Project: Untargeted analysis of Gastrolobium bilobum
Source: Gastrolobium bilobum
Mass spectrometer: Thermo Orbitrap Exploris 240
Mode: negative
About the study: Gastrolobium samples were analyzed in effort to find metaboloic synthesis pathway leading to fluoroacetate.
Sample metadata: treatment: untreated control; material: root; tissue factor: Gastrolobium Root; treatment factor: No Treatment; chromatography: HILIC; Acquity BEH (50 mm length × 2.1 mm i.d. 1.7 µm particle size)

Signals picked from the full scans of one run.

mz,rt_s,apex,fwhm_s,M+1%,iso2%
224.7629,63,7.8e4,4,-,-
262.9051,63,6.2e4,3,-,-
57.9757,63,6.1e4,8,-,-
250.0028,63,2.2e5,7,-,-
166.9963,63,1.9e5,7,-,-
68.0016,63,1.3e5,2,-,-
222.7648,63,8.6e4,5,-,-
335.9422,63,5.3e4,3,-,-
400.9448,63,1.3e5,4,-,-
435.9581,63,5.4e4,4,-,-
63.5043,63,4.7e4,3,-,-
390.8701,63,4.3e4,2,-,-
240.9966,63,3.8e5,7,-,-
182.9702,63,1.4e5,7,-,-
280.9157,63,1.1e5,3,-,-
325.1843,63,1.1e5,4,-,-
297.1529,63,6.6e4,4,-,-
517.2112,63,4.5e4,1,-,-
93.0079,63,4.2e5,13,-,-
178.8153,63,2.8e5,5,-,-
309.0464,63,1.8e5,5,-,-
176.8173,63,1.8e5,5,-,-
331.9478,63,1.8e5,4,-,-
254.9333,63,1.5e5,5,-,-
180.8129,63,1.4e5,6,-,-
197.0068,63,9.2e4,3,-,-
371.0045,63,7.5e4,5,-,-
231.9240,63,4.8e4,1,-,-
188.9418,63,4.2e4,2,-,-
554.9962,63,1.5e5,7,-,-
259.0071,63,1.2e5,5,-,-
146.0346,63,6.3e4,5,-,-
61.9895,63,5.7e4,2,-,-
367.0409,64,1.4e5,2,-,-
219.0078,64,5.6e4,3,-,-
280.0310,64,1.3e5,5,-,-
78.9189,64,9.5e4,2,-,-
147.0299,64,6.7e4,6,-,-
356.0130,64,2.1e5,7,22,-
302.0660,64,1.1e5,9,-,-
226.0124,64,7.4e4,2,-,-
213.0155,64,4.6e4,4,-,-
253.0313,64,1.8e5,4,-,-
252.9354,64,1.2e5,5,-,-
88.0040,64,7.3e4,2,-,-
272.9344,64,2.2e5,8,-,-
73.0295,64,1.1e5,3,-,-
68.9958,64,8.0e4,1,-,-
337.0778,64,1.5e5,2,-,-
289.9240,64,6.4e4,4,-,-
304.0287,64,1.3e5,4,-,-
101.0244,64,1.0e5,3,-,-
203.0737,64,4.3e4,1,-,-
281.0515,65,5.1e5,3,-,-
175.0248,65,3.4e5,3,-,-
336.9990,65,2.9e5,2,-,-
364.0522,65,1.4e5,2,-,-
382.0629,65,1.1e5,1,-,-
357.0049,65,8.7e4,2,-,-
85.0295,65,4.8e5,5,-,-
145.0143,65,2.4e5,3,-,-
339.1046,65,1.0e5,2,-,-
322.1145,65,7.3e4,2,-,-
319.0671,65,6.1e4,2,-,-
113.9914,65,4.9e4,1,-,-
313.0990,65,2.6e5,3,-,-
57.0346,65,2.5e5,3,-,-
291.0356,65,7.9e4,2,-,-
162.9868,65,4.5e4,1,-,-
71.0138,65,2.3e5,3,-,-
83.0138,65,1.3e5,2,-,-
266.0895,65,9.8e4,3,-,-
267.0358,65,7.5e4,3,-,-
263.0409,65,3.0e5,2,-,-
174.0170,65,9.4e4,3,-,-
115.0037,65,7.4e4,6,-,-
196.1078,65,5.6e4,3,-,-
190.0356,65,2.3e5,2,-,-
102.0197,65,8.5e4,2,-,-
249.0253,65,6.3e4,2,-,-
211.0936,65,2.1e5,3,-,-
236.0412,65,1.5e5,3,-,-
314.1000,65,4.8e4,2,-,-
184.0746,66,1.0e5,3,-,-
380.0826,66,1.6e5,2,-,-
223.0462,66,7.8e4,1,-,-
262.0908,66,6.2e4,1,-,-
356.1210,66,4.7e4,2,-,-
68.0142,66,5.0e4,12,-,-
180.9730,66,4.6e4,3,-,-
177.0405,66,8.6e4,2,-,-
145.0507,66,6.6e4,2,-,-
279.0812,66,6.5e4,2,-,-
346.9786,66,4.5e4,2,-,-
294.0282,66,1.2e5,3,-,-
362.0156,66,5.5e4,3,-,-
227.0547,67,5.6e4,1,-,-
293.1759,67,4.3e4,4,-,-
329.0853,67,2.4e5,8,-,-
129.9758,67,1.4e5,4,-,-
333.0939,67,1.2e5,2,-,-
195.0510,67,1.2e5,6,-,-
228.0838,67,2.6e5,2,-,-
311.0184,67,9.3e4,2,-,-
253.0314,67,1.1e5,4,-,-
149.0455,67,6.8e4,3,-,-
188.9417,67,5.4e4,4,-,-
102.9488,67,9.4e4,5,-,-
227.0586,67,7.1e4,1,-,-
390.8701,68,4.8e4,2,-,-
144.9918,68,4.2e4,2,-,-
197.9632,68,8.2e4,3,-,-
80.0015,68,6.0e4,3,-,-
250.0027,68,4.7e4,3,-,-
147.0187,68,4.5e4,2,-,-
299.9192,68,4.8e4,3,-,-
82.9719,68,4.4e4,5,-,-
417.0786,69,7.5e4,4,-,-
272.0259,69,5.0e4,6,-,-
181.0142,69,5.2e4,4,-,-
302.0453,69,9.1e4,4,-,-
119.9470,69,4.4e4,2,-,-
194.9887,69,4.3e4,4,-,-
309.0658,69,4.4e4,4,-,-
191.9321,69,6.7e4,2,-,-
383.9903,69,5.7e4,3,-,-
363.9734,69,4.4e4,2,-,-
311.0497,70,9.6e4,4,-,-
227.0602,70,4.4e5,1,-,-
227.0520,70,2.9e5,1,-,-
327.0236,70,5.8e4,4,-,-
342.9871,70,1.5e5,3,-,-
184.9928,70,4.4e4,3,-,-
294.0805,70,5.8e4,3,-,-
205.9233,70,4.5e4,1,-,-
332.0734,70,6.6e4,3,-,-
159.8694,70,4.3e4,3,-,-
410.9744,70,4.3e4,2,-,-
388.9924,71,7.5e4,3,-,-
326.9033,71,5.6e4,4,-,-
245.0669,71,4.4e4,4,-,-
121.0393,71,4.2e4,2,-,-
144.9919,71,5.2e4,1,-,-
282.0394,71,7.8e4,3,-,-
209.9189,71,4.6e4,7,-,-
147.0663,71,6.8e4,3,-,-
187.8553,71,4.5e4,3,-,-
308.0739,71,5.6e4,4,-,-
184.9843,71,4.5e4,4,-,-
66.0098,71,1.1e5,2,-,-
328.0785,71,6.1e4,1,-,-
96.0203,71,4.8e4,2,-,-
258.9159,72,1.5e5,12,-,-
227.0586,72,8.2e4,2,-,-
275.9061,72,7.8e4,8,-,-
419.9983,72,8.2e4,3,-,-
63.9926,72,5.1e4,4,-,-
68.0016,72,1.3e5,1,-,-
299.9190,72,5.4e4,2,-,-
496.1098,72,2.1e5,2,28,-
213.8835,72,1.7e5,4,-,-
248.9219,72,1.1e5,8,-,-
242.8989,72,5.0e4,2,-,-
274.8900,72,4.7e4,5,-,-
433.1140,72,3.8e5,2,20,-
195.9060,72,1.0e5,3,-,-
162.9399,72,6.8e4,8,-,-
216.8832,72,6.7e4,2,-,-
212.8848,73,2.8e5,5,-,-
245.8948,73,2.8e5,4,-,-
124.9840,73,1.5e5,5,-,-
170.8842,73,6.4e4,4,-,-
366.9636,73,4.9e4,2,-,-
82.9719,73,4.2e4,2,-,-
175.9812,73,1.0e5,6,-,-
247.8921,73,4.7e4,3,-,-
403.8315,73,4.5e4,4,-,-
240.9022,73,1.8e5,4,-,-
239.9035,73,1.5e5,5,-,-
394.9765,73,7.0e4,3,-,-
276.0362,73,6.6e4,3,-,-
445.1144,73,5.2e4,2,-,-
213.9167,73,4.8e4,5,-,-
421.9988,73,4.6e4,2,-,-
180.9190,73,4.2e4,2,-,-
303.0834,73,1.3e5,3,-,-
265.8773,73,1.1e5,5,-,-
181.0142,73,7.8e4,2,-,-
292.8962,73,7.4e4,2,-,-
318.7374,73,4.6e4,3,-,-
240.0878,73,4.6e5,4,17,-
207.9186,73,3.5e5,10,-,-
168.8871,73,1.6e5,4,-,-
163.9288,73,8.3e4,5,-,-
508.1098,73,6.5e4,1,-,-
199.8499,73,5.5e4,4,-,-
386.1306,73,4.5e4,4,-,-
267.8744,73,4.5e4,4,-,-
186.8976,73,2.8e5,5,-,-
141.8681,73,2.0e5,6,-,-
